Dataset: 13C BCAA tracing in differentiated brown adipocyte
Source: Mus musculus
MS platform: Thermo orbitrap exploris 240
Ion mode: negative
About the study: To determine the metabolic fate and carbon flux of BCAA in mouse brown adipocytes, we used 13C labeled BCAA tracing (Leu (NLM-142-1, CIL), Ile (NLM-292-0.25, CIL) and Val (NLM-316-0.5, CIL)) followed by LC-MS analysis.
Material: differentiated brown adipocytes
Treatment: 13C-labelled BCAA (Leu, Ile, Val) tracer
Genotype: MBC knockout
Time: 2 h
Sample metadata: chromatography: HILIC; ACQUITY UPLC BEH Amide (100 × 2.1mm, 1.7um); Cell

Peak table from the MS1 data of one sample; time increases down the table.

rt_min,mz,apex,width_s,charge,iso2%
1.89,298.0783,7.8e4,14,-,-
1.90,247.0589,1.6e5,13,-,-
1.90,343.1030,1.0e5,11,-,-
1.92,217.0031,3.0e5,19,-,-
1.93,149.0456,6.8e5,14,-,-
1.95,304.0789,5.4e5,7,1,-
1.95,143.9915,3.4e5,15,-,-
1.95,240.0362,2.7e5,17,-,-
1.95,359.0776,2.7e5,9,1,-
1.95,312.0939,7.6e4,10,-,-
1.95,195.9976,6.3e4,10,-,-
1.95,309.1558,6.2e4,12,-,-
1.96,134.0472,3.8e5,7,-,-
1.96,270.0832,2.9e5,7,-,-
1.96,284.0989,7.6e4,5,-,-
1.97,277.0599,6.1e5,6,-,-
1.97,332.0593,5.6e5,6,1,35
1.97,156.9908,4.2e5,50,-,-
1.97,116.9725,3.0e5,12,-,-
1.97,279.0551,1.8e5,17,-,-
1.97,285.0749,1.3e5,6,-,-
1.97,118.9696,1.1e5,11,-,-
1.97,226.0126,9.6e4,7,-,-
1.97,171.0244,6.5e4,5,-,-
1.99,309.1194,4.3e5,10,1,-
1.99,171.1027,3.9e5,23,-,-
1.99,233.9243,3.4e5,18,-,-
1.99,256.9615,3.1e5,7,-,-
1.99,310.9023,3.1e5,22,-,-
1.99,257.0799,2.0e5,5,-,-
1.99,169.0273,1.5e5,6,-,-
1.99,151.0557,1.5e5,12,-,-
1.99,237.0981,1.3e5,6,-,-
1.99,316.9825,8.9e4,8,-,-
1.99,311.9018,6.6e4,22,-,-
2.00,173.9575,8.8e5,15,-,-
2.00,183.1027,6.4e5,4,-,-
2.00,292.9461,6.3e5,19,-,-
2.00,296.0824,6.0e5,8,1,-
2.00,174.9548,5.1e5,16,-,-
